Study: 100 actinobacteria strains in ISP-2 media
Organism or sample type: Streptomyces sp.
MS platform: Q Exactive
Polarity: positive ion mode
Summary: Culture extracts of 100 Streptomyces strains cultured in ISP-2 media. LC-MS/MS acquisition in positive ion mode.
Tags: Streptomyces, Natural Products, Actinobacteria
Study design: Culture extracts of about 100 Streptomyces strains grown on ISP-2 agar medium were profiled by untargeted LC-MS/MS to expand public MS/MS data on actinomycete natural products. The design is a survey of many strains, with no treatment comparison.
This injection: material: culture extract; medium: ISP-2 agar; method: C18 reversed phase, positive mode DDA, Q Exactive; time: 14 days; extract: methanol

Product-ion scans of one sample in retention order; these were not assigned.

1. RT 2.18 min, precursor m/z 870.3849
213.0873;420 230.1139;92 245.1136;472 301.1147;206 326.1715;432 328.1142;48 358.1979;78 369.1776;132 369.2132;59 397.2090;208 414.1990;131 495.1843;138 513.1946;131 570.2778;106 598.2843;70 608.2689;132 626.2792;999 627.2823;159

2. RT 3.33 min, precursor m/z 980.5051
183.1494;71 211.1444;85 229.1551;999 325.1874;77 379.2345;73 412.2196;61 422.1681;81 436.2562;74 439.2923;175 507.1845;89 524.2111;82 525.1943;122 527.2463;85 542.2216;75 610.2845;91 717.3217;63 735.3322;116 752.3581;118

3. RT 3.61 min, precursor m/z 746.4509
136.0759;63 183.1494;140 211.1444;165 231.1705;127 233.1289;413 256.1658;130 261.1238;999 262.1270;101 278.1499;75 279.1347;77 344.1823;192 374.2079;505 417.2147;79 445.2820;57 491.2869;381 492.2896;68 502.3017;77 530.2979;123

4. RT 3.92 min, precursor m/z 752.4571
169.1338;454 187.1078;72 197.1288;999 214.1554;92 215.1031;72 229.1551;872 310.2130;685 311.2165;64 312.1560;392 342.2395;205 379.2349;85 383.2299;111 407.2300;64 411.2246;471 425.2402;522 496.3139;164 524.3088;222 538.3606;88

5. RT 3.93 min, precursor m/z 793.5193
169.1338;76 185.1651;61 197.1287;88 213.1601;96 229.1551;999 230.1586;54 254.1507;33 270.1817;187 296.1973;67 314.1713;47 341.2551;150 353.2191;50 369.2502;59 425.2766;87 438.3078;43 452.2876;35 466.3026;113 565.3707;52

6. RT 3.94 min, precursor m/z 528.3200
130.0653;26 133.0861;41 159.0921;25 227.1756;21 229.1551;999 230.1587;64 255.1496;54 272.1761;138 284.1972;20 300.1711;107

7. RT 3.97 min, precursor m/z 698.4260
169.0975;31 185.1651;106 205.0975;73 213.1600;210 239.1757;29 281.2230;30 284.1972;49 298.2132;34 302.1503;999 303.1540;87 326.2443;222 369.2862;27 373.1877;81 397.2816;31 498.2504;99 580.2566;82 680.3576;31 681.3425;41

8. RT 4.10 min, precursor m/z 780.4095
381.1841;10 419.1996;14 447.1942;10 454.1528;16 463.1895;44 480.1919;56 481.1976;15 554.2512;15 563.2668;10 580.2927;115 581.2950;20 634.3038;15 662.2988;111 663.3025;25 680.3118;16 762.3980;109 763.3956;49 780.4094;999

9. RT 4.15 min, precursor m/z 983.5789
183.1496;400 211.1445;432 240.1346;76 243.1343;382 261.1450;177 312.1922;68 339.2040;145 340.1873;331 386.2408;71 396.2250;217 414.2352;174 450.2719;104 467.2982;87 468.2816;87 471.2823;999 472.2856;93 485.3085;162 495.2932;263

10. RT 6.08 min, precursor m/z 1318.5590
683.2977;116 868.3673;999 869.3697;159

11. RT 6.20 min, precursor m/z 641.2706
111.1171;21 117.0548;62 155.0107;242 173.0214;50 211.0370;49 229.0476;63 234.9771;28 247.0581;35 291.0034;89 297.2430;38 315.2536;999 316.2569;111 451.2465;28

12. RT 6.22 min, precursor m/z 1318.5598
335.0743;24 683.2978;115 684.3002;21 868.3668;999 869.3696;156

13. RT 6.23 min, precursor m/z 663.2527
176.9926;238 195.0032;222 251.0305;67 256.9590;350 269.0402;296 315.2538;200 330.9962;465 349.0069;999 355.2462;101 417.2021;305 423.0430;75 435.2124;63 491.2389;114 509.2491;588 510.2556;66 571.2058;151 645.2422;222 663.2525;999

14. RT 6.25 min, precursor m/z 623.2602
101.0598;36 109.0650;28 109.1014;32 111.0807;39 111.1168;32 113.0600;49 115.0756;47 123.0418;25 123.0806;48 135.1170;30 155.0107;391 211.0370;102 229.0476;54 291.0040;75 297.2432;116 315.2536;999 316.2573;107 451.2467;31

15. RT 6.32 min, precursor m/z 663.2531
176.9927;270 195.0031;159 251.0291;69 256.9591;293 269.0401;327 315.2536;205 330.9962;491 349.0070;682 355.2457;73 417.2018;363 423.0442;56 435.2127;80 491.2384;111 509.2492;572 510.2518;73 571.2053;137 645.2423;268 663.2529;999

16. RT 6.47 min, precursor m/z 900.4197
109.0286;29 173.0212;189 225.2215;31 261.0374;293 335.0742;999 336.0774;48 369.2643;46

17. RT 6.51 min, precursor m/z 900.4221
109.0286;37 173.0212;172 261.0375;321 335.0743;999 336.0779;34

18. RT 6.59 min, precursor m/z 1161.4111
176.9926;121 265.0092;109 283.0196;41 357.0562;753 365.1056;40 409.0510;115 427.0618;333 445.0710;47 519.1099;94 581.0663;86 603.3350;61 607.1260;341 608.1284;41 669.0798;130 757.3394;355 758.3411;64 761.1289;999 762.1309;122

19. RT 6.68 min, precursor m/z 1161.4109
176.9926;146 203.0531;65 265.0089;117 283.0197;52 357.0563;860 365.1065;52 409.0513;173 427.0619;381 519.1093;100 581.0655;104 603.3363;79 607.1254;376 669.0808;123 757.3387;381 758.3425;52 761.1287;999 762.1327;125 1007.4059;41

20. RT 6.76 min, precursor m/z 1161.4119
176.9925;135 203.0529;62 265.0090;121 283.0191;51 357.0566;853 358.0594;45 365.1059;57 409.0515;163 427.0620;429 519.1069;75 581.0632;87 603.3361;105 607.1259;369 669.0810;126 757.3400;336 758.3387;55 761.1291;999 762.1328;107

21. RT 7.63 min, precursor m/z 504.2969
102.0916;430 123.0806;30 142.0842;25 222.0408;29 283.2636;999 284.2671;94 380.3143;131 504.2976;478

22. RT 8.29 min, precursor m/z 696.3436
337.0242;20 393.0869;33 469.1186;27 525.1810;302 526.1846;45 581.2441;999 582.2473;158 637.3066;283 638.3099;57

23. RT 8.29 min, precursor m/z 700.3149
659.2883;999 660.2917;220 700.3151;145

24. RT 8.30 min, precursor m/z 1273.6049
393.0866;28 469.1184;22 525.1808;271 581.2438;999 582.2475;106 637.3066;304 638.3093;44

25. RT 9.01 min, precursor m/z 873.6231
329.1732;21 441.2983;916 442.3015;126 455.3139;999 456.3177;139 482.3230;38 496.3407;31

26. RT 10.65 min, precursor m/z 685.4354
115.1182;59 123.0417;100 131.9434;53 186.0562;46 209.0786;70 223.0938;57 241.7565;51 249.1088;61 328.1490;45 332.1483;44 409.0388;53 685.4357;999

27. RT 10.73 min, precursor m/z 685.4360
103.0131;15 123.0417;78 137.0574;37 164.0086;25 179.0681;20 181.0838;28 193.0839;19 195.0994;22 197.0787;17 209.0786;27 223.0942;14 226.9520;47 237.1103;16 249.1099;14 251.1257;20 267.1212;16 295.1518;18 685.4355;999
